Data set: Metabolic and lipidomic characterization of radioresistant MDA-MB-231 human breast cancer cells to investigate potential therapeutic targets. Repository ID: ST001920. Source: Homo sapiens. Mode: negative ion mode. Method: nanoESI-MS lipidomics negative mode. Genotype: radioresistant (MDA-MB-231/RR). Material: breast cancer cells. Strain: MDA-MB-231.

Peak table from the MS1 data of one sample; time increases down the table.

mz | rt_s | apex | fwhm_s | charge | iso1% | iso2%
1087.8 | 54 | 2.8e3 | 5 | - | - | -
626.5 | 54 | 2.8e3 | 2 | - | - | -
1038.4 | 54 | 2.7e3 | 1 | 1 | 94 | -
614.0 | 54 | 4.7e3 | 9 | - | - | -
539.6 | 54 | 3.6e3 | 1 | - | - | -
631.8 | 54 | 3.2e3 | 5 | - | - | -
641.3 | 54 | 2.9e3 | 7 | - | - | -
538.3 | 54 | 5.8e3 | 7 | - | - | -
833.4 | 54 | 3.7e3 | 7 | - | - | -
721.8 | 54 | 3.2e3 | 1 | - | - | -
716.7 | 54 | 2.9e3 | 2 | - | - | -
1037.0 | 54 | 2.7e3 | 1 | - | - | -
777.5 | 54 | 2.7e3 | 6 | - | - | -
612.4 | 54 | 5.8e3 | 24 | - | - | -
567.9 | 54 | 5.4e3 | 4 | 1 | 57 | -
775.7 | 54 | 5.0e3 | 3 | 1 | 46 | -
552.1 | 54 | 4.6e3 | 7 | - | - | -
617.1 | 54 | 4.0e3 | 6 | - | - | -
1090.5 | 54 | 3.6e3 | 5 | - | - | -
744.7 | 54 | 3.3e3 | 6 | - | - | -
581.7 | 54 | 2.9e3 | 3 | - | - | -
745.6 | 54 | 2.7e3 | 6 | - | - | -
633.6 | 54 | 2.7e3 | 2 | - | - | -
595.3 | 54 | 6.2e3 | 4 | - | - | -
556.5 | 54 | 4.2e3 | 4 | - | - | -
749.6 | 54 | 3.8e3 | 4 | - | - | -
626.3 | 54 | 3.3e3 | 5 | - | - | -
633.2 | 54 | 3.1e3 | 1 | - | - | -
1013.5 | 54 | 2.9e3 | 2 | - | - | -
1062.6 | 54 | 2.8e3 | 11 | 1 | 107 | -
1012.6 | 54 | 2.7e3 | 4 | - | - | -
1086.1 | 54 | 2.6e3 | 6 | - | - | -
886.6 | 55 | 6.2e3 | 6 | - | - | -
609.9 | 55 | 5.6e3 | 4 | - | - | -
750.6 | 55 | 4.6e3 | 5 | - | - | -
589.1 | 55 | 4.3e3 | 7 | - | - | -
775.6 | 55 | 3.8e3 | 10 | - | - | -
510.1 | 55 | 3.8e3 | 5 | - | - | -
1040.4 | 55 | 3.7e3 | 4 | - | - | -
1089.2 | 55 | 2.7e3 | 4 | - | - | -
592.2 | 55 | 5.9e3 | 8 | - | - | -
789.1 | 55 | 5.6e3 | 1 | - | - | -
550.1 | 55 | 4.1e3 | 6 | - | - | -
861.6 | 55 | 3.6e3 | 7 | 1 | 64 | -
816.5 | 55 | 3.0e3 | 7 | - | - | -
832.0 | 55 | 3.0e3 | 5 | - | - | -
1029.6 | 55 | 3.0e3 | 2 | - | - | -
693.5 | 55 | 2.9e3 | 8 | - | - | -
1058.5 | 55 | 2.8e3 | 4 | - | - | -
624.3 | 55 | 2.5e3 | 5 | - | - | -
807.0 | 55 | 5.2e3 | 7 | - | - | -
606.3 | 55 | 4.7e3 | 5 | - | - | -
632.7 | 55 | 3.5e3 | 1 | - | - | -
888.8 | 55 | 3.4e3 | 4 | 1 | 70 | -
634.8 | 55 | 3.2e3 | 2 | - | - | -
832.3 | 55 | 3.1e3 | 33 | - | - | -
1087.5 | 55 | 2.6e3 | 7 | - | - | -
656.2 | 55 | 2.5e3 | 3 | - | - | -
538.1 | 55 | 6.1e3 | 10 | - | - | -
1087.3 | 55 | 3.2e3 | 7 | - | - | -
835.1 | 55 | 2.7e3 | 3 | - | - | -
618.4 | 55 | 2.6e3 | 2 | - | - | -
1042.0 | 55 | 2.6e3 | 2 | - | - | -
576.1 | 55 | 4.5e3 | 9 | - | - | -
863.6 | 55 | 4.4e3 | 7 | - | - | -
819.5 | 55 | 4.2e3 | 3 | - | - | -
596.6 | 55 | 4.1e3 | 2 | - | - | -
1088.8 | 55 | 2.9e3 | 2 | - | - | -
811.3 | 55 | 2.7e3 | 10 | - | - | -
718.6 | 55 | 6.1e3 | 3 | - | - | -
761.2 | 55 | 5.9e3 | 6 | - | - | -
611.4 | 55 | 5.8e3 | 2 | - | - | -
1067.7 | 55 | 4.3e3 | 3 | 1 | 71 | -
776.6 | 55 | 4.3e3 | 6 | - | - | -
568.6 | 55 | 2.8e3 | 1 | - | - | -
1014.6 | 55 | 2.6e3 | 9 | - | - | -
838.5 | 55 | 2.6e3 | 8 | - | - | -
790.4 | 55 | 5.5e3 | 8 | 1 | 73 | -
600.0 | 55 | 3.5e3 | 4 | - | - | -
844.6 | 55 | 3.1e3 | 7 | - | - | -
510.2 | 55 | 3.1e3 | 1 | - | - | -
804.5 | 55 | 2.7e3 | 5 | - | - | -
863.7 | 56 | 4.7e3 | 5 | - | - | -
511.5 | 56 | 3.6e3 | 3 | - | - | -
1041.7 | 56 | 3.2e3 | 3 | - | - | -
1058.1 | 56 | 2.7e3 | 2 | - | - | -
1044.8 | 56 | 2.6e3 | 2 | - | - | -
758.1 | 56 | 5.1e3 | 7 | - | - | -
810.3 | 56 | 4.3e3 | 7 | - | - | -
1038.7 | 56 | 3.5e3 | 5 | - | - | -
790.9 | 56 | 2.8e3 | 1 | - | - | -
1036.1 | 56 | 2.6e3 | 1 | - | - | -
1060.7 | 56 | 2.6e3 | 2 | - | - | -
1067.2 | 56 | 4.5e3 | 3 | - | - | -
568.4 | 56 | 4.0e3 | 2 | - | - | -
632.6 | 56 | 3.8e3 | 20 | - | - | -
764.4 | 56 | 3.0e3 | 5 | - | - | -
575.7 | 56 | 2.9e3 | 3 | - | - | -
1012.3 | 56 | 2.7e3 | 5 | - | - | -
509.3 | 56 | 4.3e3 | 2 | - | - | -
722.6 | 56 | 4.1e3 | 3 | - | - | -
534.2 | 56 | 3.9e3 | 6 | - | - | -
1062.9 | 56 | 3.2e3 | 26 | - | - | -
812.5 | 56 | 3.0e3 | 3 | - | - | -
861.9 | 56 | 2.9e3 | 2 | - | - | -
577.3 | 56 | 2.9e3 | 3 | - | - | -
599.3 | 56 | 2.8e3 | 3 | - | - | -
553.3 | 56 | 2.8e3 | 3 | - | - | -
578.1 | 56 | 6.4e3 | 9 | - | - | -
807.2 | 56 | 5.9e3 | 3 | - | - | -
831.6 | 56 | 4.8e3 | 9 | - | - | -
809.5 | 56 | 4.8e3 | 17 | - | - | -
598.1 | 56 | 4.0e3 | 12 | - | - | -
771.6 | 56 | 3.6e3 | 1 | - | - | -
631.4 | 56 | 3.6e3 | 2 | - | - | -
1064.6 | 56 | 3.3e3 | 5 | - | - | -
1060.6 | 56 | 2.6e3 | 12 | - | - | -
835.6 | 56 | 5.2e3 | 5 | - | - | -
588.1 | 56 | 5.0e3 | 11 | - | - | -
761.8 | 56 | 4.8e3 | 1 | - | - | -
749.6 | 56 | 3.8e3 | 5 | - | - | -
1066.9 | 56 | 3.7e3 | 13 | - | - | -
618.1 | 56 | 3.5e3 | 9 | - | - | -
1039.1 | 56 | 3.5e3 | 16 | - | - | -
806.3 | 56 | 3.2e3 | 2 | - | - | -
640.0 | 56 | 3.2e3 | 13 | - | - | -
1039.1 | 56 | 2.9e3 | 3 | - | - | -
805.1 | 56 | 2.8e3 | 3 | - | - | -
806.5 | 56 | 4.5e3 | 6 | - | - | -
632.4 | 56 | 3.8e3 | 3 | - | - | -
1057.5 | 56 | 3.1e3 | 2 | - | - | -
607.0 | 56 | 5.7e3 | 2 | - | - | -
784.0 | 56 | 4.2e3 | 7 | - | - | -
617.2 | 56 | 4.0e3 | 4 | - | - | -
640.3 | 56 | 3.8e3 | 5 | - | - | -
766.6 | 56 | 3.7e3 | 7 | - | - | -
719.6 | 56 | 3.7e3 | 3 | - | - | -
1066.8 | 56 | 3.4e3 | 12 | - | - | -
757.3 | 56 | 2.9e3 | 7 | - | - | -
591.7 | 56 | 2.8e3 | 1 | - | - | -
644.0 | 56 | 2.8e3 | 3 | - | - | -
1059.7 | 56 | 2.8e3 | 5 | - | - | -
1038.3 | 56 | 2.7e3 | 3 | 1 | 94 | -
1064.8 | 56 | 2.6e3 | 2 | - | - | -
748.6 | 57 | 6.4e3 | 3 | - | - | -
759.1 | 57 | 4.3e3 | 3 | - | - | -
576.4 | 57 | 3.8e3 | 4 | - | - | -
836.6 | 57 | 3.7e3 | 6 | - | - | -
569.3 | 57 | 3.4e3 | 7 | - | - | -
1088.5 | 57 | 2.7e3 | 7 | 1 | 93 | -
758.2 | 57 | 4.9e3 | 10 | - | - | -
590.1 | 57 | 4.8e3 | 3 | - | - | -
549.0 | 57 | 2.9e3 | 7 | - | - | -
596.2 | 57 | 6.1e3 | 6 | - | - | -
582.3 | 57 | 5.1e3 | 4 | - | - | -
511.2 | 57 | 4.9e3 | 18 | - | - | -
614.4 | 57 | 4.1e3 | 3 | - | - | -
1015.0 | 57 | 2.7e3 | 3 | - | - | -
761.3 | 57 | 6.2e3 | 13 | - | - | -
887.6 | 57 | 5.3e3 | 5 | - | - | -
509.1 | 57 | 4.8e3 | 7 | - | - | -
507.1 | 57 | 2.8e3 | 3 | - | - | -
830.3 | 57 | 2.5e3 | 2 | - | - | -
1043.7 | 57 | 2.7e3 | 3 | - | - | -
577.8 | 57 | 5.0e3 | 7 | - | - | -
775.6 | 57 | 3.4e3 | 5 | - | - | -
551.8 | 57 | 2.7e3 | 3 | - | - | -
613.3 | 57 | 4.7e3 | 7 | - | - | -
615.2 | 57 | 3.8e3 | 6 | - | - | -
837.6 | 57 | 2.7e3 | 7 | - | - | -
509.9 | 57 | 2.5e3 | 4 | - | - | -
587.9 | 57 | 4.5e3 | 4 | - | - | -
784.2 | 57 | 4.1e3 | 15 | - | - | -
631.2 | 57 | 3.8e3 | 4 | - | - | -
630.6 | 57 | 2.7e3 | 1 | - | - | -
616.0 | 58 | 5.9e3 | 4 | - | - | -
551.1 | 58 | 4.4e3 | 16 | - | - | -
557.3 | 58 | 4.2e3 | 2 | - | - | -
633.0 | 58 | 3.8e3 | 9 | - | - | -
611.1 | 58 | 6.9e3 | 10 | - | - | -
559.0 | 58 | 6.6e3 | 1 | - | - | -
595.3 | 58 | 5.4e3 | 4 | - | - | -
559.7 | 58 | 3.9e3 | 4 | - | - | -
1040.6 | 58 | 3.7e3 | 6 | - | - | -
540.0 | 58 | 3.2e3 | 4 | - | - | -
553.2 | 58 | 2.6e3 | 7 | - | - | -
886.6 | 58 | 6.2e3 | 7 | - | - | -
606.4 | 58 | 4.8e3 | 12 | - | - | -
607.5 | 58 | 4.6e3 | 5 | - | - | -
719.6 | 58 | 3.9e3 | 4 | - | - | -
510.2 | 58 | 3.1e3 | 6 | - | - | -
617.2 | 58 | 2.6e3 | 2 | - | - | -
612.1 | 58 | 6.5e3 | 13 | - | - | -
630.7 | 58 | 4.4e3 | 8 | - | - | -
835.6 | 58 | 4.3e3 | 4 | - | - | -
615.2 | 58 | 4.0e3 | 3 | - | - | -
567.7 | 58 | 3.5e3 | 3 | - | - | -
1062.9 | 58 | 2.8e3 | 13 | - | - | -
512.2 | 58 | 2.8e3 | 7 | - | - | -
606.8 | 58 | 6.5e3 | 8 | - | - | -
